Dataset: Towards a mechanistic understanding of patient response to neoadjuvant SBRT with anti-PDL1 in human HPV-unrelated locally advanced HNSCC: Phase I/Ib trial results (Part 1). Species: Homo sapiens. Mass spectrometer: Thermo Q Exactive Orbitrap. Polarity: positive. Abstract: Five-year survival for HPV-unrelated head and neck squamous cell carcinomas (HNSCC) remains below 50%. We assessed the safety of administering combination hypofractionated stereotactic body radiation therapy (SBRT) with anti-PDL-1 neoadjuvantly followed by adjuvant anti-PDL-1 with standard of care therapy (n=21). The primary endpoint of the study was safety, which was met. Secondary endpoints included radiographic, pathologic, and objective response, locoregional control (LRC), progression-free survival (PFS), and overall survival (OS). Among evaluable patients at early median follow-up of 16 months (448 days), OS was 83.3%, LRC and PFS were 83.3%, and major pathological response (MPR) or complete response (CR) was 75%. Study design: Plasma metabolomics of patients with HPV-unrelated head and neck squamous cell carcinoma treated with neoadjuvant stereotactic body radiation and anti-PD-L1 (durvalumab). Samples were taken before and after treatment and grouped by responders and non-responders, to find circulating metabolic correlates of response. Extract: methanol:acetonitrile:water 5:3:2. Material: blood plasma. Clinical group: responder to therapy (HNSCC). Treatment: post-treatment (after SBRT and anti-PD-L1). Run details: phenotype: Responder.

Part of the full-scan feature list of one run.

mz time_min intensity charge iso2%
195.174 2.08 3.2e4 - -
170.154 2.08 2.8e4 - -
671.303 2.08 1.9e4 - -
209.117 2.08 1.6e4 - -
194.154 2.08 1.2e4 - -
247.096 2.08 1.1e4 - -
798.538 2.08 1.1e4 - -
472.303 2.08 1.1e4 - -
173.078 2.08 1.1e4 - -
818.600 2.08 1.0e4 - -
99.045 2.08 7.1e3 - -
778.421 2.08 1.4e5 1 14
327.008 2.08 6.5e4 - -
783.377 2.08 6.1e4 1 -
329.005 2.08 5.6e4 - -
761.395 2.08 5.0e4 1 -
177.091 2.08 3.7e4 - -
311.185 2.08 3.4e4 - -
192.138 2.08 3.3e4 - -
283.238 2.08 3.0e4 - -
390.212 2.08 2.9e4 - -
282.279 2.08 2.6e4 - -
373.185 2.08 2.6e4 - -
418.243 2.08 1.8e4 - -
503.296 2.08 1.7e4 - -
331.002 2.08 1.5e4 - -
120.081 2.08 1.2e4 - -
796.524 2.08 1.1e4 1 -
792.553 2.08 1.0e4 - -
808.430 2.08 9.9e3 - -
225.148 2.08 9.7e3 - -
364.357 2.08 9.7e3 - -
305.222 2.09 3.0e4 - -
129.139 2.09 1.3e4 - -
387.193 2.10 3.1e4 - -
177.055 2.10 1.7e4 - -
828.550 2.10 1.5e4 - -
506.295 2.10 1.5e4 - -
393.286 2.10 1.4e4 - -
445.279 2.10 1.1e4 - -
233.078 2.12 1.3e4 - -
304.299 2.13 7.5e4 1 -
432.238 2.13 7.4e4 1 -
460.269 2.13 6.8e4 1 -
225.196 2.13 4.8e4 1 13
836.462 2.13 3.6e4 1 -
372.310 2.13 2.9e4 - -
683.360 2.13 2.7e4 1 -
453.167 2.13 2.6e4 - -
108.081 2.13 2.6e4 - -
295.190 2.13 2.4e4 - -
172.169 2.13 2.3e4 - -
263.081 2.13 2.3e4 - -
841.418 2.13 1.9e4 - -
156.042 2.13 1.8e4 - -
634.379 2.13 1.4e4 - -
661.379 2.13 1.1e4 - -
122.925 2.13 1.1e4 - -
706.436 2.13 1.0e4 - -
374.326 2.13 9.4e3 - -
201.185 2.13 7.3e3 - -
806.452 2.14 1.2e5 1 -
811.407 2.14 6.0e4 1 -
789.426 2.14 4.4e4 1 -
119.086 2.14 3.1e4 - -
281.138 2.14 1.8e4 - -
834.484 2.14 1.7e4 - -
258.279 2.14 1.6e4 - -
112.076 2.14 1.3e4 - -
240.196 2.14 1.1e4 - -
213.196 2.14 1.0e4 - -
299.149 2.14 8.4e3 - -
137.132 2.14 7.4e3 - -
153.127 2.14 5.0e3 - -
127.112 2.14 4.6e3 - -
212.201 2.16 1.3e5 1 -
398.326 2.16 5.9e4 1 -
437.193 2.16 3.9e4 1 -
184.170 2.16 2.5e4 - -
576.301 2.16 1.6e4 - -
585.270 2.16 9.9e3 - -
454.170 2.16 7.0e3 - -
794.566 2.16 4.8e3 - -
256.300 2.17 1.3e5 1 -
446.274 2.17 6.6e4 - -
864.494 2.17 3.2e4 1 -
439.173 2.17 2.3e4 - -
358.277 2.17 6.5e3 - -
194.117 2.17 5.1e3 - -
829.554 2.17 4.7e3 - -
418.243 2.18 3.1e5 1 3
401.217 2.18 1.5e5 1 -
423.198 2.18 1.1e5 1 -
869.450 2.18 2.6e4 1 -
448.342 2.18 1.0e4 - -
149.060 2.18 7.4e3 - -
183.080 2.18 6.6e3 - -
307.188 2.18 6.2e3 - -
302.232 2.19 1.3e4 - -
285.206 2.19 8.9e3 - -
170.096 2.19 6.6e3 - -
118.123 2.19 3.9e3 - -
424.342 2.20 6.6e4 1 -
279.206 2.20 1.7e4 - -
195.102 2.20 1.2e4 - -
298.346 2.20 9.3e3 - -
296.294 2.20 8.5e3 - -
209.153 2.21 1.1e4 - -
617.179 2.21 9.6e3 - -
111.117 2.21 7.3e3 - -
81.018 2.21 6.0e3 - -
156.102 2.21 4.7e3 - -
155.107 2.21 4.1e3 - -
357.278 2.22 1.6e4 - -
224.067 2.22 6.2e3 - -
281.164 2.23 3.1e4 1 -
604.332 2.23 2.3e5 1 -
625.261 2.23 4.6e4 - -
632.363 2.23 4.3e4 - -
616.176 2.23 2.3e4 - -
198.185 2.23 6.8e3 - -
609.287 2.24 1.7e5 1 -
587.305 2.24 2.7e4 - -
186.185 2.24 7.6e3 - -
268.263 2.24 5.4e3 - -
153.139 2.26 6.9e3 - -
467.204 2.26 1.7e5 1 -
472.290 2.26 2.3e4 - -
209.153 2.26 1.6e4 - -
264.090 2.26 1.4e4 - -
137.065 2.26 8.3e3 - -
299.079 2.26 7.2e3 - -
750.541 2.26 5.8e3 - -
790.620 2.26 5.3e3 - -
122.925 2.27 7.8e3 - -
103.956 2.27 7.1e3 - -
115.070 2.27 4.7e3 - -
267.172 2.28 5.3e4 - -
235.169 2.28 1.1e4 - -
402.358 2.29 4.2e4 1 -
332.331 2.29 3.8e4 1 -
185.941 2.30 1.3e4 - -
136.076 2.30 1.2e4 - -
365.135 2.30 1.2e4 - -
400.342 2.31 9.3e4 1 -
200.201 2.31 1.0e4 - -
163.075 2.31 9.6e3 - -
653.293 2.31 1.0e5 1 -
660.395 2.31 8.7e4 1 -
615.337 2.31 7.1e4 1 -
281.247 2.31 1.6e4 - -
219.174 2.31 1.2e4 - -
240.232 2.31 9.0e3 - -
114.103 2.31 8.9e3 - -
203.092 2.31 7.3e3 - -
120.081 2.31 5.9e3 - -
253.227 2.32 2.3e4 - -
109.064 2.32 7.0e3 - -
181.026 2.32 5.8e3 - -
82.639 2.33 2.2e4 - -
83.082 2.33 1.1e4 - -
104.107 2.33 2.9e5 - -
83.486 2.33 2.2e4 - -
139.157 2.33 1.1e4 - -
112.896 2.33 8.8e3 - -
832.581 2.33 8.1e3 - -
147.079 2.33 7.4e3 - -
111.044 2.33 6.9e3 - -
227.154 2.33 6.9e3 - -
595.135 2.33 6.9e3 - -
426.357 2.34 2.3e5 1 -
149.023 2.34 6.7e4 - -
301.141 2.34 2.1e4 - -
232.985 2.34 1.3e4 - -
272.258 2.34 1.2e4 - -
366.373 2.34 1.2e4 - -
610.183 2.34 7.4e3 - -
96.922 2.34 6.9e3 - -
85.053 2.34 6.1e3 - -
279.159 2.35 7.4e4 1 -
326.378 2.35 2.0e4 - -
205.086 2.35 1.4e4 - -
340.357 2.35 1.3e4 - -
190.050 2.35 1.3e4 - -
228.232 2.35 9.0e3 - -
372.347 2.35 8.4e3 - -
172.169 2.35 6.9e3 - -
118.065 2.36 8.5e3 - -
101.048 2.36 7.9e3 - -
629.194 2.36 6.1e3 - -
818.452 2.36 3.1e4 - -
823.408 2.36 2.9e4 - -
136.075 2.36 1.0e4 - -
611.167 2.36 1.0e4 - -
838.507 2.36 7.7e3 - -
544.338 2.36 7.6e3 - -
812.612 2.36 6.5e3 - -
171.138 2.36 6.4e3 - -
140.035 2.36 6.2e3 - -
284.331 2.37 2.0e4 - -
